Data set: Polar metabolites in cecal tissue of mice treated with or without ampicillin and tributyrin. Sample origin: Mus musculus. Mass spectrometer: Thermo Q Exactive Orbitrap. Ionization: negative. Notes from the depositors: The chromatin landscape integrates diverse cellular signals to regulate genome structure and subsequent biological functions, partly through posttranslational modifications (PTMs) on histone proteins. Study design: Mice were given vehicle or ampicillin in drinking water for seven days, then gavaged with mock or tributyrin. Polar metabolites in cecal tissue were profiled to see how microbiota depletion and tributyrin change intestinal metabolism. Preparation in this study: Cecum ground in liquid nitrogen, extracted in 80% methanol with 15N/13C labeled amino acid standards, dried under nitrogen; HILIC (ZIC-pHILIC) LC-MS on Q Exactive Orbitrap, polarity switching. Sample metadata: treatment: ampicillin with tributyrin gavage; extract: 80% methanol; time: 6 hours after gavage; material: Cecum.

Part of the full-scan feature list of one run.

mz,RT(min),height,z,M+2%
161.083,6.78,5.8e4,-,-
152.047,6.78,5.6e4,-,-
135.031,6.78,5.5e4,-,-
189.078,6.78,5.2e4,-,-
100.041,6.78,5.0e4,-,-
592.226,6.78,8.8e4,1,9
509.276,6.78,6.2e4,1,-
327.095,6.81,6.6e4,-,-
533.167,6.81,1.2e5,1,-
562.317,6.81,5.4e4,1,-
294.601,6.84,8.5e4,-,-
156.067,6.84,7.0e4,-,-
178.051,6.87,7.9e4,-,-
467.242,6.87,8.9e4,1,-
227.140,6.90,5.5e4,-,-
203.002,6.90,5.4e4,-,-
759.290,6.91,3.2e5,1,13
549.271,6.91,7.1e4,1,-
133.992,6.93,4.2e5,-,-
253.051,6.93,2.0e5,1,-
114.936,6.93,1.2e5,-,-
401.182,6.93,5.4e4,-,-
669.278,6.94,6.6e4,1,-
111.009,6.96,3.3e5,-,-
72.989,6.96,1.4e5,-,-
60.978,6.96,1.3e5,-,-
186.114,6.96,9.2e4,-,-
93.009,6.96,8.2e4,-,-
233.067,6.96,7.3e4,-,-
203.997,6.99,1.0e5,-,-
702.282,7.00,1.2e5,1,8
551.286,7.00,7.2e4,1,-
243.033,7.03,1.2e5,-,-
179.038,7.03,1.1e5,1,-
173.046,7.03,1.0e5,-,-
365.129,7.03,6.4e4,-,-
451.219,7.03,6.5e4,1,-
647.381,7.03,6.0e4,1,-
671.234,7.03,6.0e4,-,-
61.008,7.06,1.4e5,-,-
660.344,7.06,3.3e5,1,9
673.221,7.06,2.1e5,1,10
539.287,7.06,1.0e5,1,-
310.116,7.09,1.1e5,-,-
389.124,7.09,6.2e4,-,-
656.276,7.09,6.3e4,1,-
563.214,7.09,5.5e4,1,-
490.249,7.09,5.4e4,1,-
101.025,7.12,1.9e5,-,-
60.977,7.12,1.4e5,-,-
146.028,7.12,1.3e5,-,-
734.444,7.13,5.3e4,1,-
125.024,7.15,6.5e4,-,-
143.035,7.15,6.2e4,-,-
72.993,7.15,6.2e4,-,-
213.976,7.18,2.8e5,2,-
61.008,7.18,1.4e5,-,-
257.078,7.18,6.8e4,-,-
136.991,7.18,6.2e4,-,-
365.145,7.18,5.8e4,-,-
233.013,7.18,5.3e4,-,-
769.200,7.19,2.5e5,1,11
529.285,7.19,2.2e5,-,-
475.125,7.19,1.2e5,1,-
641.356,7.19,6.1e4,1,-
177.023,7.21,1.6e5,-,-
146.028,7.21,1.3e5,-,-
131.036,7.21,1.3e5,-,-
74.025,7.21,9.5e4,-,-
91.022,7.21,7.5e4,-,-
263.628,7.21,5.7e4,-,-
188.057,7.21,5.5e4,-,-
690.332,7.22,5.6e4,1,-
713.353,7.22,5.6e4,1,-
180.034,7.24,1.5e5,-,-
249.063,7.24,6.3e4,-,-
465.106,7.25,6.1e4,-,-
317.640,7.28,1.0e5,-,-
186.150,7.28,6.7e4,-,-
192.034,7.28,5.9e4,-,-
533.187,7.28,3.2e5,1,-
466.103,7.28,2.6e5,1,-
541.173,7.28,2.2e5,1,5
636.290,7.28,1.4e5,1,9
543.243,7.28,1.2e5,1,-
625.273,7.28,7.9e4,1,11
615.355,7.28,7.1e4,1,-
497.238,7.28,6.0e4,1,-
540.177,7.28,5.9e4,-,-
519.268,7.28,5.5e4,1,-
259.076,7.31,2.6e5,1,-
144.103,7.31,2.5e5,1,-
61.008,7.31,1.5e5,-,-
135.044,7.31,1.5e5,-,-
88.049,7.31,5.2e4,-,-
688.325,7.31,8.3e4,1,-
677.177,7.31,8.2e4,1,9
450.298,7.31,6.5e4,1,-
465.226,7.31,5.7e4,1,-
130.087,7.34,9.9e4,-,-
